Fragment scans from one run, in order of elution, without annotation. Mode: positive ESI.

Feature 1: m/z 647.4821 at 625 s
data <- data.frame(mz = c(647.481, 337.103, 645.472, 391.240, 335.220, 355.279, 321.230, 325.271, 123.077, 335.180),
  intensity = c(10000, 8496, 3831, 2196, 1681, 1427, 1420, 1127, 743, 697))

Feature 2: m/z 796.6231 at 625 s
data <- data.frame(mz = c(227.196, 796.633, 793.550, 793.604, 227.246, 228.202, 794.553, 311.282, 350.264, 199.166),
  intensity = c(10000, 6030, 1161, 757, 685, 665, 660, 641, 641, 563))

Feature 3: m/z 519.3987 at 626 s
data <- data.frame(mz = c(235.127, 519.400, 517.386, 233.108, 145.103, 235.253, 193.119, 236.139, 472.297, 145.059),
  intensity = c(10000, 2295, 998, 945, 693, 669, 598, 575, 563, 558))

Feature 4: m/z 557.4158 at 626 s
data <- data.frame(mz = c(301.174, 302.179, 557.413, 303.187, 147.036, 205.078, 124.078, 555.462, 175.105, 107.085),
  intensity = c(10000, 8667, 8550, 7378, 6758, 3608, 3103, 3081, 2644, 2391))

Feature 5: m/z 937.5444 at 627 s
data <- data.frame(mz = c(937.544, 935.535, 526.160, 409.271, 469.097, 471.104, 395.027, 935.756, 934.706, 539.284),
  intensity = c(10000, 3840, 325, 317, 287, 265, 253, 246, 244, 236))

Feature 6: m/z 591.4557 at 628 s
data <- data.frame(mz = c(307.185, 591.462, 589.442, 308.188, 319.178, 351.727, 135.111, 505.346, 160.087, 438.785),
  intensity = c(10000, 2991, 2720, 1505, 1082, 1025, 887, 643, 617, 612))

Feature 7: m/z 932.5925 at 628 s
data <- data.frame(mz = c(413.032, 395.021, 469.094, 525.161, 411.016, 393.006, 581.222, 655.292, 467.081, 396.031),
  intensity = c(10000, 7168, 6592, 6226, 2712, 2693, 2688, 2416, 2184, 2081))

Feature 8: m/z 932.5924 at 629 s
data <- data.frame(mz = c(413.035, 469.094, 395.022, 525.158, 655.288, 467.080, 711.359, 526.161, 411.015, 581.213),
  intensity = c(10000, 8120, 7905, 6855, 3008, 2949, 2474, 2357, 2280, 2122))

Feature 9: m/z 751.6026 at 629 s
data <- data.frame(mz = c(751.602, 227.197, 310.279, 228.201, 311.289, 749.517, 309.272, 255.230, 747.578, 133.101),
  intensity = c(10000, 5835, 1716, 1670, 909, 885, 785, 601, 598, 558))

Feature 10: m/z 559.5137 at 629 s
data <- data.frame(mz = c(559.514, 301.170, 147.038, 557.410, 275.160, 167.102, 149.088, 205.084, 399.304, 90.975),
  intensity = c(10000, 4050, 2820, 1559, 1373, 1050, 1013, 764, 641, 610))

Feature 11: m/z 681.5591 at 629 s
data <- data.frame(mz = c(365.132, 681.559, 337.100, 366.136, 338.101, 283.257, 200.171, 121.099, 679.449, 383.239),
  intensity = c(10000, 6519, 4497, 2062, 1631, 684, 674, 489, 484, 479))

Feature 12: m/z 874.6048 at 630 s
data <- data.frame(mz = c(874.602, 871.125, 871.626, 117.086, 447.290, 679.456, 244.165, 872.608, 186.121, 389.249),
  intensity = c(10000, 5382, 4750, 3719, 3469, 3174, 2830, 2768, 2656, 2333))

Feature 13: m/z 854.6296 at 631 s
data <- data.frame(mz = c(854.635, 175.132, 157.117, 283.262, 99.075, 447.287, 115.073, 365.130, 291.211, 307.262),
  intensity = c(10000, 5176, 3154, 2747, 2032, 1266, 1200, 1147, 1056, 1030))

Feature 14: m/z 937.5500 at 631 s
data <- data.frame(mz = c(937.548, 935.535, 413.035, 414.033, 395.021, 396.024, 469.096, 470.102, 526.166, 655.294),
  intensity = c(10000, 1523, 319, 301, 240, 232, 192, 188, 145, 141))

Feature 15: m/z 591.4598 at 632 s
data <- data.frame(mz = c(307.185, 591.467, 308.191, 589.435, 305.175, 589.472, 447.289, 319.189, 131.085, 311.184),
  intensity = c(10000, 4531, 3584, 3047, 1981, 1498, 1210, 1190, 1112, 1105))

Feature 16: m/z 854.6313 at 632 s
data <- data.frame(mz = c(854.638, 175.130, 233.171, 283.265, 309.279, 183.205, 851.624, 195.119, 738.511, 117.087),
  intensity = c(10000, 5903, 3015, 2708, 1812, 1727, 1635, 1587, 1569, 1484))

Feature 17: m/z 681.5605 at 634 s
data <- data.frame(mz = c(365.135, 681.565, 337.105, 366.135, 199.166, 338.104, 679.540, 367.144, 401.232, 369.239),
  intensity = c(10000, 5962, 4355, 2776, 1678, 682, 565, 380, 371, 358))

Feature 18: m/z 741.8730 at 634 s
data <- data.frame(mz = c(309.276, 175.129, 233.169, 447.290, 117.086, 166.127, 291.212, 389.254, 737.496, 739.540),
  intensity = c(10000, 8353, 7345, 6152, 6064, 5865, 5592, 5486, 5324, 5305))

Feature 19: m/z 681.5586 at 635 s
data <- data.frame(mz = c(365.134, 681.560, 337.102, 366.135, 401.231, 338.101, 199.166, 679.518, 399.213, 283.257),
  intensity = c(10000, 5195, 3887, 1783, 1304, 1011, 600, 566, 536, 373))

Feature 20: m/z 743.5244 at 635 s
data <- data.frame(mz = c(309.275, 233.171, 741.580, 117.087, 679.464, 175.129, 505.329, 467.305, 740.626, 438.791),
  intensity = c(10000, 3062, 3057, 1913, 1765, 1760, 1487, 1449, 1219, 1172))

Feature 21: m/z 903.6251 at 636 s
data <- data.frame(mz = c(903.624, 900.655, 900.147, 901.146, 901.649, 447.292, 157.119, 244.162, 273.186, 737.503),
  intensity = c(10000, 7113, 6737, 6088, 4661, 4298, 4183, 4087, 4074, 3853))

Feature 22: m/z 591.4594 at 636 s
data <- data.frame(mz = c(307.188, 319.185, 305.169, 589.442, 591.454, 217.114, 143.101, 320.190, 588.426, 151.110),
  intensity = c(10000, 3340, 3218, 2102, 1654, 1027, 906, 858, 851, 815))

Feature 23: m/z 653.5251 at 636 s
data <- data.frame(mz = c(337.102, 338.109, 653.533, 651.514, 401.228, 339.105, 317.209, 361.236, 369.238, 181.120),
  intensity = c(10000, 2661, 2615, 593, 527, 525, 495, 402, 351, 300))

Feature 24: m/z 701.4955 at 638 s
data <- data.frame(mz = c(309.278, 701.492, 417.218, 310.284, 699.483, 699.562, 698.564, 545.421, 133.081, 387.246),
  intensity = c(10000, 3127, 2937, 1904, 1730, 1483, 1354, 1272, 924, 924))

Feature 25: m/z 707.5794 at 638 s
data <- data.frame(mz = c(365.133, 707.577, 366.141, 705.512, 641.506, 310.286, 447.295, 704.513, 337.110, 419.231),
  intensity = c(10000, 7759, 1566, 1030, 865, 822, 822, 634, 619, 509))

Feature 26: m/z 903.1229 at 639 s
data <- data.frame(mz = c(903.126, 900.649, 900.142, 901.147, 273.184, 186.120, 175.128, 244.162, 215.143, 117.087),
  intensity = c(10000, 5483, 4585, 2683, 2634, 2607, 2473, 2384, 2002, 1899))

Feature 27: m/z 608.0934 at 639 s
data <- data.frame(mz = c(447.296, 563.367, 605.438, 389.249, 505.341, 175.130, 448.293, 233.176, 117.088, 606.451),
  intensity = c(10000, 7827, 7715, 7339, 6230, 5645, 4182, 3933, 3745, 3684))

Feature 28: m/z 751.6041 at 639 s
data <- data.frame(mz = c(751.605, 749.592, 749.512, 309.277, 310.282, 748.535, 749.673, 253.205, 467.344, 307.153),
  intensity = c(10000, 1173, 832, 814, 751, 518, 437, 404, 377, 359))

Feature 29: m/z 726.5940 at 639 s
data <- data.frame(mz = c(726.592, 283.261, 723.569, 285.264, 724.505, 284.260, 251.118, 135.111, 167.102, 186.075),
  intensity = c(10000, 942, 939, 932, 836, 510, 442, 426, 387, 374))

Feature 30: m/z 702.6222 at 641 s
data <- data.frame(mz = c(309.276, 365.135, 699.482, 310.280, 417.223, 387.244, 545.418, 699.535, 700.556, 388.246),
  intensity = c(10000, 1389, 1355, 1271, 1192, 1037, 772, 666, 666, 662))

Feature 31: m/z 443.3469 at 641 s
data <- data.frame(mz = c(334.110, 287.102, 259.031, 315.087, 179.073, 389.170, 260.033, 237.146, 372.163, 93.064),
  intensity = c(10000, 8714, 7531, 7250, 5956, 5618, 5452, 5285, 4272, 4215))

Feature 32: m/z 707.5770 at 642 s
data <- data.frame(mz = c(365.134, 707.576, 641.506, 366.141, 705.516, 310.281, 705.570, 155.102, 704.516, 215.172),
  intensity = c(10000, 7349, 1826, 1824, 1587, 925, 889, 592, 499, 493))

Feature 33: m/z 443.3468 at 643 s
data <- data.frame(mz = c(443.343, 179.066, 287.102, 315.102, 100.113, 371.162, 162.134, 123.006, 105.066, 124.082),
  intensity = c(10000, 1875, 1617, 1094, 928, 919, 901, 873, 845, 845))

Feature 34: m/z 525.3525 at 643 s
data <- data.frame(mz = c(525.358, 119.080, 522.587, 179.102, 120.084, 142.078, 469.368, 523.605, 193.117, 209.112),
  intensity = c(10000, 1680, 1444, 1272, 1262, 1217, 1208, 1181, 1144, 1135))

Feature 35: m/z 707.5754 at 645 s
data <- data.frame(mz = c(707.578, 365.134, 705.504, 366.140, 641.506, 705.559, 310.281, 704.503, 703.505, 642.520),
  intensity = c(10000, 8979, 1997, 1655, 1194, 1032, 1025, 790, 710, 697))

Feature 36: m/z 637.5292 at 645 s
data <- data.frame(mz = c(637.535, 325.197, 635.494, 337.103, 635.437, 284.267, 107.079, 199.167, 635.569, 499.374),
  intensity = c(10000, 3428, 2125, 1868, 1726, 1096, 1030, 979, 889, 792))

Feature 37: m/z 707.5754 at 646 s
data <- data.frame(mz = c(707.577, 365.135, 366.136, 641.511, 704.502, 705.492, 310.276, 427.229, 705.628, 137.094),
  intensity = c(10000, 9136, 2130, 1326, 1154, 935, 833, 553, 515, 509))

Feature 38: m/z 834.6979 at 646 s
data <- data.frame(mz = c(309.277, 764.564, 765.565, 310.279, 834.706, 365.132, 831.555, 183.205, 832.598, 177.109),
  intensity = c(10000, 4658, 2477, 1887, 1505, 800, 660, 625, 625, 590))

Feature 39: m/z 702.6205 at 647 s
data <- data.frame(mz = c(309.276, 310.279, 365.130, 417.230, 419.236, 699.526, 311.283, 700.528, 221.111, 699.456),
  intensity = c(10000, 2355, 1324, 967, 880, 825, 593, 565, 530, 528))

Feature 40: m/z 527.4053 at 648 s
data <- data.frame(mz = c(243.133, 527.404, 244.136, 525.394, 525.350, 151.107, 95.083, 129.068, 451.362, 245.140),
  intensity = c(10000, 4333, 1774, 617, 594, 515, 498, 420, 355, 321))

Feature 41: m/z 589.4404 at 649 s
data <- data.frame(mz = c(305.169, 589.437, 306.175, 303.186, 587.435, 587.543, 199.166, 443.354, 305.104, 307.184),
  intensity = c(10000, 2468, 1602, 1422, 955, 534, 526, 426, 415, 374))

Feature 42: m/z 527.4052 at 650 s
data <- data.frame(mz = c(243.131, 527.403, 244.137, 217.114, 245.146, 133.100, 525.411, 525.355),
  intensity = c(10000, 3647, 1071, 337, 295, 247, 247, 221))

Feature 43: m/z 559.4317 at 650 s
data <- data.frame(mz = c(275.159, 276.162, 559.431, 261.142, 303.189, 262.148, 301.173, 282.277, 557.417),
  intensity = c(10000, 2419, 1381, 1078, 438, 360, 230, 205, 205))

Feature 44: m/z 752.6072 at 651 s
data <- data.frame(mz = c(752.611, 310.279, 750.552, 227.197, 497.322, 199.145, 111.075, 466.339, 217.104, 97.060),
  intensity = c(10000, 1038, 1007, 786, 666, 581, 562, 511, 441, 434))

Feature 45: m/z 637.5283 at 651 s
data <- data.frame(mz = c(637.534, 325.198, 239.122, 635.500, 285.268, 634.485, 167.104, 199.168, 385.229, 635.466),
  intensity = c(10000, 1530, 956, 897, 822, 715, 703, 684, 652, 593))

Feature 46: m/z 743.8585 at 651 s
data <- data.frame(mz = c(309.276, 562.518, 724.572, 544.507, 262.250, 175.130, 447.290, 725.572, 563.519, 233.170),
  intensity = c(10000, 6074, 5903, 5547, 3967, 2974, 2834, 2744, 2465, 2263))

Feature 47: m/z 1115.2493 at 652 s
data <- data.frame(mz = c(1112.268, 1112.774, 1115.236, 1111.767, 1113.276, 557.416, 513.383, 911.620, 485.835, 346.264),
  intensity = c(10000, 9037, 6631, 6016, 3973, 1568, 977, 812, 797, 791))

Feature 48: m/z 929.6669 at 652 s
data <- data.frame(mz = c(929.675, 175.132, 927.687, 233.185, 117.086, 291.218, 302.208, 927.194, 273.185, 331.226),
  intensity = c(10000, 6489, 5088, 4290, 4045, 3916, 3193, 3130, 2935, 2861))

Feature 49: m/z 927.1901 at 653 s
data <- data.frame(mz = c(117.087, 175.129, 233.172, 927.192, 159.133, 157.124, 389.256, 186.123, 679.444, 244.167),
  intensity = c(10000, 9634, 8975, 6240, 5078, 4475, 4387, 4375, 4207, 3940))

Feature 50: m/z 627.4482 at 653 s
data <- data.frame(mz = c(621.412, 505.329, 625.454, 389.258, 233.074, 197.114, 447.294, 563.385, 175.131, 186.123),
  intensity = c(10000, 9431, 7514, 7489, 7241, 6921, 6897, 5962, 5566, 5469))

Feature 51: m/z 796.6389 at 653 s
data <- data.frame(mz = c(796.637, 227.196, 228.203, 337.104, 483.380, 794.563, 793.573, 702.502, 283.277, 243.206),
  intensity = c(10000, 9076, 3570, 3398, 3058, 2835, 1372, 1198, 1190, 1157))

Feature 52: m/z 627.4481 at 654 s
data <- data.frame(mz = c(625.487, 175.127, 317.168, 233.170, 621.409, 345.205, 389.246, 505.333, 563.367, 625.444),
  intensity = c(10000, 8054, 7913, 7409, 6550, 6121, 6003, 5926, 5711, 5010))

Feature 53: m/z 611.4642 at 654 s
data <- data.frame(mz = c(327.190, 329.206, 611.463, 327.228, 315.155, 328.199, 609.506, 265.250, 151.110, 609.447),
  intensity = c(10000, 7793, 7061, 2191, 2043, 1888, 1741, 1628, 1360, 1234))

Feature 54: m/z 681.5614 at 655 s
data <- data.frame(mz = c(681.563, 365.133, 337.102, 679.546, 366.141, 338.106, 284.261, 401.229, 283.260, 339.112),
  intensity = c(10000, 8408, 3977, 1791, 1450, 1075, 948, 720, 494, 455))

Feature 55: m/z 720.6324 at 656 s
data <- data.frame(mz = c(283.260, 284.263, 307.260, 720.628, 717.505, 285.268, 337.107),
  intensity = c(10000, 2184, 1571, 555, 384, 343, 280))

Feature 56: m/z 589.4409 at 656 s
data <- data.frame(mz = c(305.169, 589.440, 306.171, 587.423, 303.193, 587.547, 333.207, 111.038, 135.077, 307.177),
  intensity = c(10000, 3625, 1044, 909, 365, 307, 289, 276, 236, 201))

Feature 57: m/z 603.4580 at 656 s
data <- data.frame(mz = c(319.186, 317.169, 603.457, 601.441, 320.189, 318.176, 307.183, 365.131, 259.166, 366.148),
  intensity = c(10000, 4570, 2651, 2074, 1884, 1055, 599, 472, 456, 346))

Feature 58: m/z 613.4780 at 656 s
data <- data.frame(mz = c(329.207, 327.189, 613.470, 611.469, 330.211, 328.195, 233.116, 305.167, 359.214, 331.212),
  intensity = c(10000, 3486, 2637, 2495, 2197, 1026, 1002, 594, 582, 555))

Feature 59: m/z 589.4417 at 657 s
data <- data.frame(mz = c(305.171, 589.441, 306.173, 217.117, 587.446, 277.133, 307.178, 333.193, 586.452, 111.035),
  intensity = c(10000, 4116, 1816, 710, 682, 655, 582, 432, 430, 395))

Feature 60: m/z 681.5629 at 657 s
data <- data.frame(mz = c(681.561, 365.134, 337.101, 366.138, 679.548, 338.106, 283.259, 284.264, 367.144, 399.213),
  intensity = c(10000, 9165, 5444, 2888, 1882, 818, 786, 601, 596, 476))

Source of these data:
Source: Homo sapiens
Mass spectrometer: maXis
Study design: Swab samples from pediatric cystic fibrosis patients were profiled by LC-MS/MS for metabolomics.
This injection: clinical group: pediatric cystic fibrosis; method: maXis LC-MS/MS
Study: Pediatric CF samples
